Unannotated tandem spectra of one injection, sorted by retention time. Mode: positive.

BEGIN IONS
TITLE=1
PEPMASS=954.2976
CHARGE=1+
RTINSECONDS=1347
163.0605 5
207.0685 5
208.0672 1
223.0639 4
224.0657 1
237.0791 100
238.0799 24
239.0757 15
281.0516 2
311.0979 5
312.0986 1
313.0950 1
341.0170 1
355.0688 1
END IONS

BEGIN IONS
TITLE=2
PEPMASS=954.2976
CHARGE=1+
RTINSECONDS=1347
237.0768 15
238.0471 4
239.0624 2
311.0786 2
608.2122 1
609.1933 2
681.2435 2
682.2554 3
683.2194 5
903.1630 4
904.3284 45
905.2755 100
END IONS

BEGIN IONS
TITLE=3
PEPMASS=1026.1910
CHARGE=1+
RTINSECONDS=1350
147.0656 35
149.0448 58
207.0324 10
221.0843 53
225.0428 15
239.0948 10
266.9989 5
281.0511 24
285.0094 5
299.0615 10
326.9661 11
341.0178 16
344.9767 7
355.0704 6
359.0287 8
400.9847 32
418.9952 6
460.9515 35
475.0021 9
534.9703 39
594.9365 50
608.9888 14
654.9036 34
668.9561 20
674.5194 5
728.9225 100
742.9738 24
816.9915 5
END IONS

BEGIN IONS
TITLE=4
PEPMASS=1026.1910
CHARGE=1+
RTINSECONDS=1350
743.1855 1
744.4410 2
772.4885 2
817.0445 2
831.0016 3
905.0051 30
918.9965 2
993.0443 100
1008.3958 3
1009.1285 13
END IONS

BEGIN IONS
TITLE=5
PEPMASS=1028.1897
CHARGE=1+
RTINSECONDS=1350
147.0657 50
149.0448 100
207.0325 14
221.0845 67
222.0853 15
225.0433 15
239.0951 13
281.0510 31
299.0627 13
341.0177 23
400.9839 39
401.9851 13
460.9494 31
461.9517 14
534.9694 26
535.9701 25
536.9685 16
594.9384 31
595.9353 31
596.9354 33
655.9045 21
656.9044 22
670.9553 13
728.9249 42
729.9224 70
730.9214 74
743.9715 16
744.9705 14
END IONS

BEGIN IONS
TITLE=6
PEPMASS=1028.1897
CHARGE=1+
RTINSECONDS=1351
819.1075 2
832.2375 1
833.1058 2
905.0991 3
906.1328 13
907.1287 28
921.2679 2
992.8891 1
994.2202 50
995.1801 100
1009.7026 3
1010.4268 9
1011.2173 12
END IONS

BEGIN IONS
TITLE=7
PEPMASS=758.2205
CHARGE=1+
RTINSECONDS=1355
147.0657 25
149.0449 40
167.0554 3
184.0737 2
207.0325 13
209.0117 2
221.0845 44
223.0639 3
225.0432 18
239.0950 8
266.9993 8
281.0512 100
285.0098 7
295.1032 3
299.0619 41
324.9870 2
326.9660 13
341.0179 72
344.9767 10
355.0703 40
359.0287 31
400.9854 5
415.0370 49
429.0886 15
460.9514 2
475.0031 6
503.1080 4
END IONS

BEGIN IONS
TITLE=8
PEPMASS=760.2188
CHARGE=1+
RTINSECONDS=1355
147.0656 37
149.0448 56
184.0733 14
207.0325 15
221.0843 52
222.0848 16
225.0431 21
239.0952 9
281.0511 100
282.0515 49
283.0481 22
299.0617 39
300.0619 22
326.9655 10
341.0176 62
342.0180 42
343.0154 23
355.0700 31
356.0708 23
357.0674 13
359.0286 24
360.0289 17
361.0264 10
415.0366 32
416.0373 32
417.0348 21
429.0883 9
430.0890 10
END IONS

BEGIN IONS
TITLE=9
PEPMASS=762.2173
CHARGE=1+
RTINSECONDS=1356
147.0656 46
149.0448 74
184.0734 56
221.0844 64
222.0848 32
223.0805 24
225.0432 27
281.0511 100
282.0515 77
283.0485 74
284.0486 30
299.0617 40
300.0622 31
301.0589 32
341.0176 49
342.0179 54
343.0154 65
344.0157 35
355.0701 23
356.0706 29
357.0680 29
359.0284 20
360.0288 22
361.0261 25
416.0374 30
417.0351 41
418.0346 33
638.5850 22
END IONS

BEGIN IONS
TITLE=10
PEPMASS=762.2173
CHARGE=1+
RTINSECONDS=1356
281.0582 80
282.0579 63
283.0232 83
284.0212 31
284.9931 12
298.9657 13
300.0012 11
301.0352 13
340.9785 10
341.9802 10
342.9923 16
344.0127 8
355.0652 9
356.0540 10
357.0698 17
358.0344 10
416.9991 9
429.0150 19
430.1012 35
431.0712 55
432.0539 42
433.0212 19
503.1093 19
504.1170 49
505.1088 94
506.0578 100
507.0469 52
638.5681 52
END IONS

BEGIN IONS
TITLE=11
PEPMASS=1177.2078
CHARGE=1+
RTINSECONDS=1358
610.8859 1
742.8832 2
743.8256 1
759.0768 2
818.7643 2
822.8757 2
879.1078 3
905.9373 1
952.0035 3
952.9877 10
966.9014 12
983.9529 2
1038.9296 5
1040.0973 5
1041.0266 54
1055.0917 15
1057.0942 1
1069.9076 1
1071.1752 6
1128.1099 3
1129.1185 45
1141.4518 2
1143.0315 100
1144.4636 1
1145.1821 15
1159.4694 1
1160.5741 4
1161.2262 10
END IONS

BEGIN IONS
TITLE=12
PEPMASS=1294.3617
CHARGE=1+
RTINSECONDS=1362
267.9189 4
281.1262 15
327.0065 11
341.0451 9
355.0618 22
356.1530 13
371.0292 6
429.1743 43
430.1342 9
445.3351 6
446.2498 8
503.2505 17
504.1702 18
577.2578 7
799.4515 5
822.6688 4
897.8746 3
1022.1477 3
1037.8872 4
1040.8613 4
1143.6549 4
1229.9042 5
1241.9916 7
1244.3618 8
1258.5171 26
1260.0874 100
1260.7351 10
1277.9119 8
END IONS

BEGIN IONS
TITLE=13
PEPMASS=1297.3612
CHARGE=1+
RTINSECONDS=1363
341.0588 5
342.1178 8
355.0403 20
356.0903 7
357.0975 12
369.8863 5
429.0735 12
430.1663 13
431.2263 14
432.4221 6
503.2739 5
504.2845 8
580.1140 7
786.3063 6
821.7670 7
822.7340 7
825.4825 5
852.7440 4
872.6639 5
957.2006 4
1024.2417 7
1043.8726 5
1200.6750 5
1244.7843 5
1260.9557 10
1262.1887 100
1269.4534 5
1279.1074 13
END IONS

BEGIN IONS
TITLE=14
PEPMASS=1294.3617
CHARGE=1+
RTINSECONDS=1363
281.1028 25
325.0784 16
326.9547 8
341.0944 18
355.1430 30
415.2352 7
429.0984 51
503.2233 43
519.0101 5
577.2982 5
626.5037 5
821.7745 8
822.8021 14
869.8624 5
898.4021 5
937.6863 5
1041.7709 9
1206.2106 5
1209.8834 11
1217.2316 5
1235.9178 7
1242.2285 6
1257.1851 12
1257.9968 16
1259.2620 100
1262.5818 11
1264.0312 16
1264.6357 7
END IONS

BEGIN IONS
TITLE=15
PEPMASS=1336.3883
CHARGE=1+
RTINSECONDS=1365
461.9418 17
644.2181 13
667.1611 10
721.1071 19
731.5599 21
763.8004 11
767.8721 22
818.7956 32
821.8866 54
823.5667 13
843.4125 10
848.6130 22
864.5831 23
891.7240 24
930.4611 40
971.8693 26
1082.6611 27
1099.8262 13
1142.6995 21
1161.0553 26
1175.2545 28
1244.9712 35
1249.1251 53
1277.4163 53
1278.9885 19
1300.0800 8
1302.2471 53
1319.7297 100
END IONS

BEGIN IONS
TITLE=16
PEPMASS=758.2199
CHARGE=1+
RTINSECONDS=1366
124.9996 3
147.0657 28
149.0449 45
167.0555 3
184.0734 75
207.0325 13
221.0845 44
223.0634 2
225.0432 17
239.0951 9
262.2532 4
266.9991 10
281.0512 100
285.0094 8
299.0619 39
324.9865 3
326.9660 16
339.2884 2
341.0178 71
344.9765 11
355.0702 30
359.0285 29
400.9848 5
415.0370 41
429.0886 8
475.0023 5
598.5914 8
616.6014 2
END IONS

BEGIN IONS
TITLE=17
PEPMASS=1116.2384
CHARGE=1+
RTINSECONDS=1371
262.2295 26
612.6310 76
614.7032 10
630.6500 100
631.8638 7
774.7084 5
776.5889 6
792.6722 24
810.7360 8
954.7413 71
980.2900 10
983.8873 5
984.7542 5
993.5948 7
994.3459 7
998.8904 15
1029.1165 5
1031.9072 4
1057.7111 8
1068.0796 32
1074.9736 19
1075.8066 19
1079.2261 5
1082.2577 14
1084.1514 12
1098.8278 14
1100.1298 16
1101.2858 6
END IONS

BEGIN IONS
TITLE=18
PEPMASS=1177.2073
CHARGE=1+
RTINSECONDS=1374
429.1008 49
481.1077 32
567.4323 34
570.2723 17
606.3523 17
774.5447 49
776.5614 20
819.1581 38
892.7090 20
999.8899 22
1026.0133 24
1032.9120 22
1034.7279 21
1041.0404 28
1063.9689 57
1071.2579 100
1073.8938 19
1118.0717 18
1121.6455 21
1129.2927 38
1132.0469 54
1134.4821 62
1141.9697 92
1143.5530 22
1145.1423 19
1146.9686 46
1159.7349 64
1160.9742 74
END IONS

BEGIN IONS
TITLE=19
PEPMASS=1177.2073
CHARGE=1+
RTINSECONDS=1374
495.4366 12
600.6204 19
629.3785 16
835.1355 23
898.3066 21
908.5402 41
939.7003 20
965.8681 30
1001.0067 24
1029.2119 17
1046.9648 14
1053.9198 24
1057.7222 17
1060.8359 56
1070.2682 16
1082.7469 16
1089.1404 14
1091.7008 13
1100.7233 20
1116.9042 73
1118.7205 18
1128.1388 100
1142.0111 53
1144.2903 32
1144.9830 15
1146.3951 15
1159.1470 31
1160.2224 13
END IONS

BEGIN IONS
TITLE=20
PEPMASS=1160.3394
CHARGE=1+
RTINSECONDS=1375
268.1792 5
282.2184 5
325.9742 7
341.0297 29
355.0660 25
356.2943 22
359.1156 5
360.0922 5
371.1479 20
429.1318 19
430.1400 10
438.4240 9
503.6556 4
594.1647 8
651.1919 3
755.1942 8
790.5662 4
838.6384 8
904.3806 22
905.3900 3
1096.5028 15
1109.4047 6
1111.2766 10
1112.2200 100
1120.9857 10
1126.1321 47
1130.1415 7
1143.5486 4
END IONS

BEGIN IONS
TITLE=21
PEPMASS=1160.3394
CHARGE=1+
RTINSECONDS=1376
251.0943 5
265.1494 7
281.2292 9
325.0302 9
341.1322 23
355.1674 59
429.1934 44
503.1180 19
519.1417 7
548.6375 15
577.1726 8
870.5866 5
873.0994 4
1031.8534 4
1040.6033 7
1059.8457 3
1071.9407 5
1093.8660 3
1095.3424 4
1107.9614 6
1110.0812 46
1111.2542 100
1123.5181 6
1125.4091 34
1140.7578 16
1142.8752 2
1143.5066 6
1152.6560 3
END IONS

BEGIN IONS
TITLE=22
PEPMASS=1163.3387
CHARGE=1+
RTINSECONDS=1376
267.1420 14
267.9308 8
355.1609 24
356.0312 17
357.4011 20
359.2387 9
429.2477 41
431.0522 22
432.2371 7
446.3230 8
447.2931 18
503.4257 10
504.0936 14
506.2263 10
758.2960 11
825.9257 8
994.3618 11
1041.6410 6
1074.9753 16
1103.9108 8
1113.0956 24
1113.9966 100
1114.6737 21
1116.7607 11
1121.5521 8
1125.7719 46
1127.3859 28
1128.4091 55
END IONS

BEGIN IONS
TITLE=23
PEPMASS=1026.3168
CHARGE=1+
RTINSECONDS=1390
237.0879 18
238.0740 3
311.0927 3
355.0613 1
371.1346 1
385.0863 1
459.0817 1
533.1657 1
607.1401 2
608.2068 1
681.2401 4
682.2258 2
755.1862 8
756.2194 6
975.5183 2
976.7869 23
977.4800 98
978.3029 100
END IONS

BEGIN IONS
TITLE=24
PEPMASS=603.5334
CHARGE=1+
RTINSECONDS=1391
135.0883 8
137.1333 2
139.0992 1
149.1325 6
151.1394 3
153.1691 1
163.1232 3
165.1531 4
177.2173 2
179.1732 1
181.2111 1
191.1732 2
209.2271 1
223.2348 1
247.2550 21
263.2284 1
265.2176 83
303.2693 2
321.3494 16
323.3488 2
337.2505 2
339.2700 33
511.5750 4
529.5023 22
547.4980 5
585.5829 2
603.5282 100
END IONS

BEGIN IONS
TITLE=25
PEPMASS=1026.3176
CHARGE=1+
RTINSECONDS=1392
237.0667 11
311.0549 2
355.1295 1
533.0469 1
607.2280 2
681.2422 3
755.1861 7
976.3420 13
977.2645 100
END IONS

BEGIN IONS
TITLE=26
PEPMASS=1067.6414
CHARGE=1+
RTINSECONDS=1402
955.6215 14
956.5939 19
1011.7387 73
1012.6208 100
1013.5719 3
END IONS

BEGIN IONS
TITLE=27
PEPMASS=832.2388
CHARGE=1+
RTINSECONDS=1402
147.0657 15
149.0449 24
167.0556 2
207.0325 10
209.0109 1
221.0844 50
223.0633 1
225.0430 13
239.0950 9
266.9991 16
281.0511 55
285.0096 15
295.1033 2
299.0618 22
326.9659 8
341.0179 31
344.9767 6
355.0701 100
359.0284 13
400.9846 14
415.0369 24
418.9951 3
429.0886 6
460.9516 2
475.0039 2
489.0565 2
END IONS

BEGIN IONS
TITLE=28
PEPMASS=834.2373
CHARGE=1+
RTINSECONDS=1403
147.0655 24
149.0448 44
207.0323 13
221.0842 75
222.0846 18
223.0805 16
225.0430 18
239.0948 12
266.9990 21
281.0510 75
282.0510 22
283.0483 25
285.0092 19
299.0613 26
301.0583 10
341.0171 31
342.0177 13
343.0152 20
355.0699 100
356.0702 51
357.0673 73
359.0280 13
361.0261 8
400.9836 11
402.9832 12
415.0365 18
416.0363 13
417.0348 18
END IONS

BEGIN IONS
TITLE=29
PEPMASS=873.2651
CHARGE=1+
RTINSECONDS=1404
508.2304 3
535.6436 6
587.3482 4
689.6175 10
690.5912 12
720.8479 3
724.7475 4
767.7950 3
785.5920 3
796.6678 3
812.6246 50
813.6344 100
814.7225 64
823.7207 5
824.7916 5
827.7537 4
835.6996 3
836.6614 3
838.7170 4
839.6294 6
842.4609 13
843.3315 4
849.8749 6
851.0170 7
854.7491 14
855.8975 16
856.9943 8
859.0547 5
END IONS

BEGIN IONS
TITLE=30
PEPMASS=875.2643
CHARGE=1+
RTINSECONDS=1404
184.0471 46
371.2612 5
528.3377 5
550.2936 15
552.6004 4
587.5158 11
593.5570 6
599.6774 5
601.6708 8
639.6239 4
691.7322 8
692.6766 34
750.7614 5
795.6356 4
807.5697 4
808.6205 5
814.7649 25
815.7655 100
816.7194 82
825.7446 12
827.7991 7
838.8666 4
839.7265 13
840.7787 6
845.2228 13
849.8704 8
857.9548 6
865.8217 9
END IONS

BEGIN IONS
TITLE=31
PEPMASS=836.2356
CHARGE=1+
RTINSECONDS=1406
146.9816 10
147.0654 6
149.0449 8
151.0421 4
184.0731 7
221.0841 11
223.0804 7
225.0443 3
266.9998 3
281.0510 10
282.0516 7
283.0485 10
284.0474 4
287.0055 3
299.0630 3
301.0577 5
341.0175 3
343.0146 6
355.0699 11
356.0699 11
357.0674 20
358.0671 6
359.0646 5
361.0276 3
417.0344 4
652.6003 100
653.6077 6
776.5936 35
END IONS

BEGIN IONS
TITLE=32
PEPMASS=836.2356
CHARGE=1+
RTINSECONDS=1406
221.0735 2
267.0423 3
269.0426 3
281.0340 5
282.0237 3
283.1054 6
284.1519 2
285.0846 2
343.0711 2
355.0656 18
356.1193 18
357.0629 33
358.0443 14
359.0702 10
429.0618 2
431.1242 4
432.1205 3
433.1032 2
505.0834 4
506.0952 3
507.1324 3
579.2274 2
581.2435 2
652.6664 5
776.6244 100
777.6499 37
818.6734 2
819.3846 2
END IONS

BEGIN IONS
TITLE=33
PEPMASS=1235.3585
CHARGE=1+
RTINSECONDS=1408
281.1348 11
282.1146 7
282.9931 3
342.0769 3
354.9692 27
356.1186 14
357.3640 4
371.0660 3
415.0018 8
429.1702 16
430.2059 10
431.0362 10
445.2766 7
503.9904 15
504.9711 8
519.2122 7
821.7482 10
954.6885 5
1042.7120 3
1120.5448 4
1176.9854 5
1178.8862 5
1184.3751 5
1187.0360 100
1187.8525 5
1188.5922 3
1200.2295 10
1201.3350 19
END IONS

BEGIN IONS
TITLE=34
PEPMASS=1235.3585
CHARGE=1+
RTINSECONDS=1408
267.0953 6
280.9986 7
324.9286 4
341.0110 4
341.9444 7
355.0768 27
356.0948 11
415.1250 10
416.1780 14
429.0637 40
430.1752 33
445.1019 4
503.2023 36
504.1584 22
801.8749 5
821.4968 10
822.4520 17
834.3573 12
840.8743 16
1168.3931 7
1170.3033 6
1184.0544 12
1185.0763 18
1185.6902 24
1186.3748 100
1200.3030 41
1208.2787 7
1218.6318 4
END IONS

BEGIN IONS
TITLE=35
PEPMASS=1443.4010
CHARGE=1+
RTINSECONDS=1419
325.0166 7
341.3092 11
342.3706 4
343.1340 4
355.0867 23
356.0490 9
369.0327 5
415.4951 4
429.0948 34
430.1756 23
431.0708 7
503.0876 24
504.0944 5
651.2894 6
668.9979 5
726.2916 7
821.6771 3
1005.6750 7
1008.4663 5
1171.1072 5
1225.2805 8
1356.0593 9
1359.2166 5
1377.5145 6
1407.4373 7
1408.2002 20
1409.3044 100
1413.9573 7
END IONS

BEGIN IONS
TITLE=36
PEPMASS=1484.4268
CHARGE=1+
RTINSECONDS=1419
823.6632 27
838.7048 29
876.0214 16
1161.2227 29
1307.2815 35
1309.3755 23
1359.8748 77
1397.1749 20
1422.0526 53
1429.9126 68
1445.9724 81
1449.9718 100
1451.0524 65
END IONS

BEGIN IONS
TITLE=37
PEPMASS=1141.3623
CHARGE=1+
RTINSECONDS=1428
531.8658 27
538.3423 18
539.6302 30
659.5441 19
683.0249 28
715.6125 18
739.7571 19
788.6251 27
791.7156 21
829.8098 21
836.5635 19
846.9557 39
856.6031 82
858.0185 31
872.8452 35
901.8780 47
965.6996 31
996.7985 30
1022.6414 25
1067.7784 19
1081.7362 79
1082.7474 46
1097.8738 30
1104.2285 26
1123.9592 100
1124.8044 20
1125.6903 20
1132.2478 29
END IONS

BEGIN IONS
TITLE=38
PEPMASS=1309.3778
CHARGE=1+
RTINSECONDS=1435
281.1378 11
324.9507 6
341.0327 27
342.0329 11
351.2614 6
355.0702 61
356.1417 22
371.0902 19
415.0202 7
416.0991 10
429.1390 69
430.0719 24
503.2484 18
578.0837 8
725.5552 11
745.1603 6
897.6837 16
909.8796 9
920.9643 10
940.1508 6
1038.1722 6
1087.1309 7
1244.1726 14
1258.5249 32
1259.5464 80
1260.3802 100
1273.7253 16
1274.5325 31
END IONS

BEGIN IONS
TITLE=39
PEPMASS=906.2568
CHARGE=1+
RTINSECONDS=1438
147.0656 22
149.0448 36
167.0554 3
184.0733 4
207.0325 20
209.0118 3
221.0844 78
223.0649 1
225.0430 29
239.0950 15
266.9990 21
281.0511 63
285.0096 20
295.1030 5
299.0617 26
324.9862 3
326.9658 8
341.0177 99
344.9769 5
355.0700 100
359.0285 46
400.9846 23
415.0367 21
418.9955 4
429.0884 31
460.9486 1
475.0031 6
489.0563 3
END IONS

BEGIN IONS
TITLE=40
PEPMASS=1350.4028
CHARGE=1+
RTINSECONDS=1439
610.5663 34
642.2495 93
681.2326 27
779.5986 59
806.4401 48
821.5211 56
837.5290 89
876.7117 68
900.0676 100
1164.9385 97
1174.1460 49
1262.0607 53
1276.3773 26
1288.3885 62
1290.7579 89
1302.8644 77
1315.1744 90
END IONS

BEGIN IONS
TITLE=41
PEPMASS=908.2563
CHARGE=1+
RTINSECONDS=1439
147.0655 30
149.0448 59
207.0323 30
221.0844 100
222.0847 22
223.0809 15
225.0429 37
239.0948 16
266.9993 23
281.0511 68
282.0513 25
283.0487 22
285.0093 23
299.0619 30
341.0177 99
342.0178 45
343.0156 50
355.0701 95
356.0706 50
357.0673 46
359.0281 38
360.0288 21
361.0264 19
400.9834 18
415.0361 15
429.0875 22
430.0893 16
431.0869 20
END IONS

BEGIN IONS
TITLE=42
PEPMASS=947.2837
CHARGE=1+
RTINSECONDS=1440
549.0521 14
557.4994 17
572.4521 14
611.5608 14
655.6721 13
708.4482 92
709.3392 20
809.8035 11
815.8273 98
837.8087 46
857.8922 17
861.3461 36
865.0139 13
872.7786 29
886.7329 43
887.7697 35
888.7171 34
894.8798 12
903.7396 11
904.6060 22
905.7163 11
910.6086 12
911.8844 21
913.6612 12
928.8861 100
929.8448 39
930.7396 33
938.4907 24
END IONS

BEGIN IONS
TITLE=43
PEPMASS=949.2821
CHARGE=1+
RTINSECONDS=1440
221.9935 12
385.4523 9
454.3479 12
493.5829 14
504.4446 11
530.2776 10
607.8502 11
663.2058 18
710.6869 25
764.3727 35
789.8192 16
838.7272 23
866.6343 17
872.6171 12
887.4071 18
888.6976 14
889.5418 32
890.5438 21
891.4775 21
902.8690 16
906.6589 34
908.4919 11
911.7111 17
913.4778 15
930.7165 23
931.7756 100
932.8001 37
939.2907 22
END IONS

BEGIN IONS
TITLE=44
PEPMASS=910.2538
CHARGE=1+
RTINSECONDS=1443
147.0658 32
149.0448 63
207.0322 21
221.0842 100
222.0847 37
223.0806 38
225.0430 30
266.9993 25
281.0508 57
282.0508 39
283.0482 44
285.0095 23
287.0067 18
299.0618 16
341.0175 72
342.0176 61
343.0151 91
344.0150 31
355.0703 59
356.0701 49
357.0680 82
358.0677 32
359.0322 26
360.0302 24
361.0251 32
402.9811 21
417.0341 18
431.0861 29
END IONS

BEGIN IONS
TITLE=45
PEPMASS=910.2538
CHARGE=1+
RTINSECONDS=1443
267.0917 7
268.0444 4
268.9791 5
281.0229 11
282.1183 7
283.0559 10
341.0493 13
341.9768 9
343.0158 19
344.0133 9
345.0940 5
355.0688 30
356.0826 27
357.0840 44
358.1027 15
359.0220 10
429.0814 40
430.0920 51
431.1059 100
432.0931 44
433.0663 37
505.1047 7
506.1356 4
633.3120 5
635.5582 3
891.6572 7
892.6021 7
893.3743 9
END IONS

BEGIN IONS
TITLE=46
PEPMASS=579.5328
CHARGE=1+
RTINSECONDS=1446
123.0913 3
125.1370 1
137.0862 3
139.1043 1
151.1455 3
153.1295 1
165.1564 2
179.2242 1
193.2109 1
221.2339 2
239.1935 22
249.2674 4
267.2205 17
295.2720 1
297.3719 1
301.1130 5
313.3127 1
323.3015 1
325.2673 1
453.2115 1
579.5394 100
END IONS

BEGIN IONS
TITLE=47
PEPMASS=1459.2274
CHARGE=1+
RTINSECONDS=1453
1027.0491 3
1145.9674 3
1147.1185 5
1160.0686 4
1160.9950 8
1175.1036 5
1233.0576 4
1234.1530 10
1235.0760 23
1247.2020 5
1248.1956 8
1249.1581 34
1263.1796 8
1322.1388 19
1323.1104 47
1335.1105 6
1336.2657 25
1337.1433 100
1352.4056 9
1353.1553 15
1409.5089 4
1410.4291 22
1411.2134 39
1423.6771 3
1424.5221 13
1425.2854 23
1426.5786 3
1427.2621 12
END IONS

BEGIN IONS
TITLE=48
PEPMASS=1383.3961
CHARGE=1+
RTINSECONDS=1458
324.8423 10
340.9998 10
342.0057 8
342.9677 4
355.0583 34
356.0649 14
356.9623 8
359.1342 7
429.1101 42
430.0590 19
431.1218 14
445.4620 8
503.1580 10
504.0533 13
505.1031 8
577.0365 8
579.2507 4
792.7231 6
851.6448 18
852.3657 5
1262.5316 6
1295.9912 4
1319.2697 8
1333.1920 11
1334.5520 48
1335.3369 100
1348.8201 8
1349.4502 20
END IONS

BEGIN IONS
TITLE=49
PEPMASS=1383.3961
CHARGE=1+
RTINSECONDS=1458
281.0135 7
324.9633 5
340.9274 15
342.0350 9
355.0923 39
356.0513 9
415.0129 9
429.1304 40
430.0754 22
445.1680 4
446.0816 5
503.0937 11
504.1526 16
725.7080 4
800.2965 4
1100.0383 4
1294.8030 7
1297.7573 7
1324.2732 4
1331.6230 4
1332.8702 15
1333.9656 100
1334.6465 8
1339.8192 4
1347.0509 5
1348.3884 42
1353.1833 6
1365.5387 9
END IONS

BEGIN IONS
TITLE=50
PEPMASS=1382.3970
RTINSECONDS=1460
280.9054 9
325.0137 7
327.1206 3
341.0264 27
355.1179 54
414.9556 5
429.2051 80
445.1530 12
503.1201 60
577.2057 5
740.5034 6
744.0555 5
779.8008 5
838.7213 3
863.9026 4
955.9478 4
1160.0854 4
1250.7910 5
1278.3016 4
1315.9587 12
1316.8495 9
1322.0828 7
1330.2318 8
1331.2074 16
1332.4435 31
1333.3477 100
1347.3362 39
1348.0551 4
END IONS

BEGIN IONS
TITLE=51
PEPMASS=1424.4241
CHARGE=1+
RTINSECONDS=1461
428.9713 33
551.5924 32
764.5786 70
793.6874 34
1027.8134 29
1085.8452 20
1087.2224 18
1112.1289 41
1159.0172 26
1174.1830 20
1175.3654 49
1189.6844 27
1211.8971 32
1248.8463 23
1313.2706 26
1325.1259 52
1334.3087 25
1337.0265 83
1343.1129 20
1367.2025 42
1367.9572 38
1378.1350 80
1393.7404 20
1406.2190 52
1407.4009 51
1408.2150 100
1409.3068 26
1416.0544 33
END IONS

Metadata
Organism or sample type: Homo sapiens
Preparation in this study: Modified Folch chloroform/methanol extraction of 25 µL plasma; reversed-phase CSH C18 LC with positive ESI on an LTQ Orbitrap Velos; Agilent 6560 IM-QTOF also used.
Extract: modified Folch chloroform/methanol
Material: plasma
Method: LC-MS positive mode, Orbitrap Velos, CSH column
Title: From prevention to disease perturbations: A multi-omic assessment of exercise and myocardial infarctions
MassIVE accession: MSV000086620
